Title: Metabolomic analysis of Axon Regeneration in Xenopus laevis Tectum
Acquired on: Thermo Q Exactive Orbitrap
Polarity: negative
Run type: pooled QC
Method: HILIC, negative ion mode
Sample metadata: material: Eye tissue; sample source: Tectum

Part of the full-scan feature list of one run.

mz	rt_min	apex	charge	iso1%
158.8459	9.77	1.2e4	-	-
226.9658	9.77	7.2e3	1	15
172.9935	9.77	7.1e3	-	-
235.0835	9.77	4.1e3	-	-
196.9465	9.77	3.7e3	-	-
162.8383	9.80	1.3e5	-	-
238.9316	9.80	3.6e3	-	-
112.9845	9.85	1.1e5	-	-
80.9736	9.85	5.1e4	-	-
162.8383	9.91	1.7e5	-	-
172.0873	9.91	4.8e4	1	10
132.8669	9.91	4.3e4	-	-
180.9724	9.91	2.7e4	-	-
134.8639	9.91	2.5e4	-	-
158.9777	9.91	2.4e4	-	-
208.0643	9.91	2.1e4	-	-
136.8621	9.91	1.2e4	-	-
248.9605	9.91	1.2e4	-	-
170.9435	9.91	8.3e3	-	-
421.2271	9.91	7.6e3	-	-
119.0339	9.91	7.5e3	-	-
242.9435	9.91	4.7e3	-	-
316.9481	9.91	3.9e3	-	-
194.9882	9.91	3.8e3	-	-
91.0024	9.99	1.2e5	-	-
162.8383	10.01	1.1e5	-	-
112.9845	10.01	1.0e5	-	-
132.8668	10.01	3.3e4	-	-
174.9554	10.01	1.5e4	-	-
180.9724	10.01	1.3e4	-	-
248.9605	10.01	6.3e3	-	-
80.9736	10.08	1.3e4	-	-
132.8668	10.08	9.8e3	-	-
134.8639	10.08	5.6e3	-	-
134.8650	10.08	3.8e3	-	-
132.8668	10.17	3.2e4	-	-
134.8639	10.17	2.0e4	-	-
158.9777	10.17	1.3e4	-	-
180.9724	10.17	1.3e4	-	-
105.0181	10.20	4.2e4	-	-
80.9736	10.22	3.6e4	-	-
82.9706	10.22	1.3e4	-	-
82.9528	10.22	5.5e3	-	-
105.0182	10.29	5.2e4	-	-
112.9845	10.34	1.2e5	-	-
80.9736	10.34	6.3e4	-	-
132.8668	10.34	2.2e4	-	-
119.0339	10.34	1.8e4	-	-
208.0643	10.34	1.6e4	-	-
134.8639	10.34	1.6e4	-	-
104.9527	10.34	5.6e3	-	-
160.8413	10.39	1.4e5	-	-
164.8354	10.39	4.3e4	-	-
170.8701	10.39	2.0e4	-	-
180.9724	10.39	1.9e4	-	-
242.9435	10.39	1.5e4	-	-
164.9265	10.39	1.3e4	-	-
172.8672	10.39	1.2e4	-	-
158.8459	10.39	1.0e4	-	-
128.9585	10.39	9.7e3	-	-
204.9438	10.39	9.4e3	-	-
210.0614	10.39	9.2e3	-	-
256.9594	10.39	8.4e3	-	-
180.8991	10.39	7.4e3	-	-
189.9310	10.39	6.8e3	-	-
172.9935	10.39	6.1e3	-	-
170.8325	10.39	5.8e3	-	-
170.9435	10.39	5.2e3	-	-
202.9870	10.39	5.2e3	-	-
166.8325	10.39	4.9e3	-	-
184.8859	10.39	4.9e3	-	-
324.9469	10.39	4.6e3	-	-
258.9160	10.39	4.6e3	-	-
130.9563	10.39	4.2e3	-	-
232.9146	10.39	4.1e3	-	-
226.9658	10.39	4.0e3	-	-
168.8355	10.39	3.8e3	-	-
129.9748	10.39	3.8e3	-	-
126.8800	10.39	3.3e3	-	-
160.8413	10.43	1.5e5	1	3
174.9554	10.43	6.9e4	1	3
105.0182	10.43	5.7e4	-	-
172.0873	10.43	5.5e4	1	9
132.8669	10.43	5.1e4	-	-
134.8639	10.43	2.8e4	-	-
158.9778	10.43	1.7e4	-	-
136.8621	10.43	1.3e4	-	-
127.0003	10.43	1.3e4	-	-
421.2271	10.43	1.1e4	1	24
235.0836	10.43	9.1e3	-	-
208.9343	10.43	8.5e3	-	-
218.0933	10.43	7.0e3	-	-
186.8830	10.43	4.9e3	-	-
119.9459	10.43	4.8e3	-	-
105.9593	10.43	4.7e3	-	-
178.9423	10.43	3.8e3	-	-
209.0677	10.43	3.7e3	-	-
196.9465	10.43	3.7e3	-	-
113.9879	10.43	3.7e3	-	-
105.0182	10.52	9.7e4	-	-
80.9736	10.52	6.8e4	-	-
112.9845	10.53	1.5e5	-	-
119.0339	10.53	1.0e4	-	-
160.8413	10.57	1.4e5	-	-
162.8383	10.57	1.3e5	-	-
174.9554	10.57	7.6e4	-	-
132.8669	10.57	6.6e4	-	-
172.0873	10.57	5.1e4	-	-
164.8354	10.57	4.3e4	-	-
134.8639	10.57	4.3e4	-	-
188.9712	10.57	3.5e4	-	-
134.8651	10.57	2.8e4	-	-
170.8701	10.57	2.1e4	-	-
136.8621	10.57	2.0e4	-	-
158.9778	10.57	1.5e4	-	-
127.0003	10.57	1.4e4	-	-
128.9586	10.57	1.0e4	-	-
210.0614	10.57	9.5e3	-	-
248.9605	10.57	8.0e3	-	-
136.8610	10.57	6.3e3	-	-
235.0836	10.57	5.8e3	-	-
194.9882	10.57	4.7e3	-	-
80.9736	10.59	4.6e4	-	-
208.0643	10.59	2.8e4	-	-
105.9593	10.59	5.6e3	-	-
162.8383	10.73	1.4e5	-	-
174.9554	10.73	8.4e4	-	-
132.8669	10.73	6.1e4	-	-
172.0873	10.73	5.4e4	-	-
188.9712	10.73	3.7e4	-	-
208.0643	10.73	3.5e4	-	-
180.9724	10.73	3.0e4	-	-
242.9435	10.73	1.7e4	-	-
421.2271	10.73	1.6e4	-	-
128.9586	10.73	1.4e4	-	-
248.9606	10.73	9.2e3	-	-
235.0836	10.73	7.8e3	-	-
105.9593	10.73	6.9e3	-	-
105.0177	10.73	5.2e3	-	-
194.9882	10.73	5.0e3	-	-
136.8613	10.73	3.9e3	-	-
158.9902	10.73	3.8e3	-	-
91.0024	10.79	1.4e5	-	-
172.0873	10.79	1.3e4	-	-
174.9553	10.79	1.1e4	-	-
105.0182	10.88	2.2e4	-	-
80.9736	10.88	1.4e4	-	-
160.8412	10.93	1.7e5	-	-
162.8383	10.93	1.7e5	-	-
112.9845	10.93	1.6e5	-	-
174.9554	10.93	1.0e5	-	-
132.8668	10.93	7.0e4	-	-
172.0873	10.93	6.0e4	-	-
208.0643	10.93	2.9e4	-	-
180.9724	10.93	2.1e4	-	-
164.9265	10.93	2.0e4	-	-
421.2270	10.93	1.3e4	-	-
158.9777	10.93	1.3e4	-	-
128.9585	10.93	1.2e4	-	-
210.0614	10.93	8.6e3	-	-
119.0339	10.93	8.4e3	-	-
248.9605	10.93	8.1e3	-	-
235.0836	10.93	7.2e3	-	-
138.8592	10.93	3.3e3	-	-
105.0182	11.00	1.2e5	-	-
80.9736	11.00	8.0e4	-	-
208.0643	11.00	2.4e4	-	-
134.8638	11.00	1.8e4	-	-
119.0339	11.00	1.5e4	-	-
218.0932	11.00	6.1e3	-	-
112.9845	11.06	1.4e5	-	-
162.8383	11.06	1.1e5	-	-
160.8412	11.06	1.1e5	-	-
174.9554	11.06	7.8e4	-	-
132.8668	11.06	5.1e4	-	-
172.0873	11.06	4.3e4	-	-
134.8639	11.06	2.9e4	-	-
134.8650	11.06	2.0e4	-	-
180.9724	11.06	1.8e4	-	-
136.8621	11.06	1.3e4	-	-
421.2270	11.06	1.2e4	-	-
136.8609	11.06	4.6e3	-	-
132.8668	11.13	9.3e3	-	-
105.9592	11.13	3.8e3	-	-
112.9845	11.18	5.8e4	-	-
80.9736	11.18	3.3e4	-	-
174.9554	11.18	1.9e4	-	-
164.8353	11.18	9.1e3	-	-
421.2272	11.18	6.5e3	-	-
82.9529	11.18	5.1e3	-	-
218.0932	11.18	3.9e3	-	-
134.8638	11.20	9.9e3	-	-
112.9845	11.30	1.4e5	-	-
134.8639	11.30	3.6e4	-	-
180.9724	11.30	1.7e4	-	-
128.9585	11.30	9.2e3	-	-
105.0182	11.35	1.1e5	-	-
82.9707	11.35	2.8e4	-	-
127.0002	11.35	2.3e4	-	-
92.0058	11.35	2.3e4	-	-
208.9343	11.35	2.2e4	-	-
119.0339	11.35	2.0e4	-	-
421.2271	11.35	1.8e4	-	-
94.9893	11.35	1.2e4	-	-
248.9605	11.35	9.9e3	-	-
218.0932	11.35	8.4e3	-	-
194.9882	11.35	5.9e3	-	-
107.9927	11.35	5.5e3	-	-
158.9902	11.35	4.0e3	-	-
265.1482	11.35	3.6e3	-	-
132.8668	11.41	9.8e4	-	-
172.0873	11.41	9.0e4	1	10
174.9554	11.41	8.6e4	-	-
164.8354	11.41	7.6e4	-	-
208.0643	11.41	5.4e4	1	10
188.9712	11.41	5.1e4	-	-
170.8701	11.41	2.3e4	-	-
190.9279	11.41	2.1e4	-	-
164.9265	11.41	2.0e4	-	-
242.9435	11.41	1.9e4	-	-
158.8459	11.41	1.7e4	-	-
204.9437	11.41	1.6e4	-	-
256.9594	11.41	1.5e4	-	-
235.0835	11.41	1.3e4	-	-
180.8991	11.41	9.3e3	-	-
170.8325	11.41	9.2e3	-	-
166.8324	11.41	8.4e3	-	-
170.9435	11.41	8.4e3	-	-
158.9777	11.41	7.4e3	-	-
168.8355	11.41	6.1e3	-	-
232.9146	11.41	5.9e3	-	-
218.9631	11.41	5.6e3	-	-
172.8295	11.41	4.9e3	-	-
203.9468	11.41	4.7e3	-	-
172.9935	11.41	4.7e3	-	-
138.8592	11.41	4.6e3	-	-
262.9764	11.41	4.3e3	-	-
324.9469	11.41	4.2e3	-	-
135.9700	11.41	3.4e3	-	-
136.8609	11.42	8.9e3	-	-
105.9593	11.46	1.1e4	-	-
195.8104	11.51	2.3e4	-	-
286.0811	11.51	1.7e4	1	14
178.9766	11.51	5.2e3	-	-
91.0024	11.53	7.8e4	-	-
352.0729	11.53	5.5e3	-	-
162.9816	11.53	3.7e3	-	-
105.0181	11.55	2.2e4	-	-
132.8668	11.58	8.7e4	-	-
208.9342	11.58	3.1e4	-	-
136.8621	11.58	2.6e4	-	-
158.8459	11.58	2.2e4	-	-
180.9724	11.58	1.7e4	-	-
161.8415	11.58	1.6e4	-	-
164.9265	11.58	1.2e4	-	-
128.9585	11.58	1.0e4	-	-
102.9556	11.58	1.0e4	-	-
127.0002	11.58	1.0e4	-	-
172.8295	11.58	6.9e3	-	-
286.9122	11.58	4.7e3	-	-
189.9311	11.58	4.5e3	-	-
204.9437	11.58	4.4e3	-	-
140.9851	11.58	3.4e3	-	-
80.9736	11.60	8.1e4	-	-
82.9529	11.60	5.7e4	-	-
82.9706	11.60	2.7e4	-	-
119.0339	11.60	1.4e4	-	-
94.9893	11.60	9.5e3	-	-
92.9268	11.60	8.6e3	-	-
421.2269	11.60	6.1e3	-	-
194.9882	11.60	4.6e3	-	-
202.9870	11.60	3.6e3	-	-
232.9146	11.60	3.2e3	-	-
132.8668	11.65	5.4e4	-	-
134.8639	11.68	6.8e4	-	-
134.8642	11.68	5.5e4	-	-
158.8459	11.68	2.5e4	-	-
102.9556	11.68	1.5e4	-	-
128.9585	11.68	1.4e4	-	-
138.8592	11.68	5.0e3	-	-
244.9854	11.68	4.0e3	-	-
82.9529	11.70	7.0e4	-	-
105.0181	11.70	2.6e4	-	-
84.9499	11.70	2.2e4	-	-
82.9706	11.70	2.1e4	-	-
187.8604	11.70	1.4e4	-	-
92.9268	11.70	7.8e3	-	-
94.9238	11.70	4.5e3	-	-
107.9927	11.72	5.2e3	-	-
208.0643	11.74	9.9e4	1	11
136.8621	11.74	8.3e4	-	-
174.9554	11.74	6.9e4	1	3
256.0496	11.74	4.4e4	1	10
180.9724	11.74	3.8e4	-	-
170.8701	11.74	3.7e4	-	-
166.8324	11.74	3.5e4	-	-
235.0835	11.74	3.5e4	1	12
188.9712	11.74	3.1e4	-	-
208.9342	11.74	2.7e4	-	-
136.8609	11.74	2.6e4	-	-
164.9265	11.74	2.6e4	-	-
190.9279	11.74	2.5e4	-	-
189.8575	11.74	2.5e4	-	-
218.0932	11.74	2.3e4	1	10
172.8672	11.74	2.3e4	-	-
127.0002	11.74	2.3e4	-	-
128.9585	11.74	2.3e4	-	-
248.9605	11.74	1.9e4	-	-
170.8325	11.74	1.8e4	-	-
204.9437	11.74	1.7e4	-	-
155.8733	11.74	1.5e4	-	-
242.9435	11.74	1.5e4	-	-
159.8443	11.74	1.4e4	-	-
180.8990	11.74	1.4e4	-	-
255.8222	11.74	1.3e4	-	-
170.9435	11.74	1.2e4	-	-
257.8193	11.74	1.1e4	-	-
210.9313	11.74	1.1e4	-	-
189.9310	11.74	1.1e4	-	-
168.8355	11.74	1.1e4	-	-
256.9593	11.74	9.9e3	-	-
184.8859	11.74	9.8e3	-	-
158.9902	11.74	9.7e3	-	-
129.9748	11.74	9.5e3	-	-
119.9459	11.74	8.8e3	-	-
232.9146	11.74	8.8e3	-	-
172.8295	11.74	8.4e3	-	-
113.9878	11.74	7.9e3	-	-
158.9777	11.74	7.8e3	-	-
104.9527	11.74	7.7e3	-	-
186.8830	11.74	7.1e3	-	-
178.9766	11.74	6.7e3	-	-
169.8732	11.74	6.5e3	-	-
194.9881	11.74	6.5e3	-	-
167.9310	11.74	6.5e3	-	-
166.9236	11.74	6.2e3	-	-
154.8976	11.74	6.1e3	-	-
157.8717	11.74	5.8e3	-	-
196.9466	11.74	5.7e3	-	-
258.9160	11.74	5.7e3	-	-
179.9021	11.74	5.7e3	-	-
262.9763	11.74	5.6e3	-	-
305.9634	11.74	5.6e3	-	-
150.9407	11.74	5.2e3	-	-
186.1031	11.74	5.2e3	-	-
130.9563	11.74	5.1e3	-	-
316.9481	11.74	4.9e3	-	-
194.9148	11.74	4.8e3	-	-
146.9650	11.74	4.8e3	-	-
172.9406	11.74	4.6e3	-	-
248.8871	11.74	4.4e3	-	-
381.1604	11.74	4.3e3	-	-
221.8002	11.74	4.2e3	-	-
171.8703	11.74	4.2e3	-	-
182.8961	11.74	4.1e3	-	-
203.9468	11.74	4.1e3	-	-
121.9430	11.74	4.0e3	-	-
214.1347	11.74	3.9e3	-	-
156.8947	11.74	3.8e3	-	-
238.9315	11.74	3.8e3	-	-
135.0748	11.74	3.8e3	-	-
157.8702	11.74	3.7e3	-	-
123.9010	11.74	3.7e3	-	-
172.9935	11.74	3.7e3	-	-
307.9607	11.74	3.7e3	-	-
200.1189	11.74	3.6e3	-	-
223.7983	11.74	3.5e3	-	-
264.9347	11.74	3.4e3	-	-
195.8104	11.75	7.1e4	-	-
207.8363	11.75	5.7e3	-	-
205.8393	11.77	6.4e3	-	-
132.8668	11.88	9.0e4	-	-
82.9706	11.88	1.7e4	-	-
92.0058	11.88	1.4e4	-	-
127.0002	11.88	5.5e3	-	-
107.9927	11.88	4.9e3	-	-
91.0024	11.93	5.9e4	-	-
134.8640	11.96	1.7e5	-	-
164.8353	11.96	1.2e5	-	-
82.9529	11.96	1.1e5	-	-
195.8104	11.96	1.1e5	-	-
136.8621	11.96	8.3e4	-	-
80.9736	11.96	5.7e4	-	-
208.0643	11.96	4.5e4	1	11
136.8610	11.96	3.2e4	-	-
158.8459	11.96	2.5e4	-	-
235.0835	11.96	2.5e4	1	12
218.0932	11.96	2.3e4	1	12
174.9554	11.96	2.2e4	-	-
92.0058	11.96	2.0e4	-	-
155.8733	11.96	2.0e4	-	-
180.9724	11.96	1.6e4	-	-
189.8575	11.96	1.5e4	-	-
138.8592	11.96	1.3e4	-	-
128.9586	11.96	1.3e4	-	-
258.0467	11.96	1.3e4	1	10
188.9712	11.96	1.1e4	-	-
180.8990	11.96	9.2e3	-	-
127.0003	11.96	7.6e3	-	-
107.9927	11.96	7.4e3	-	-
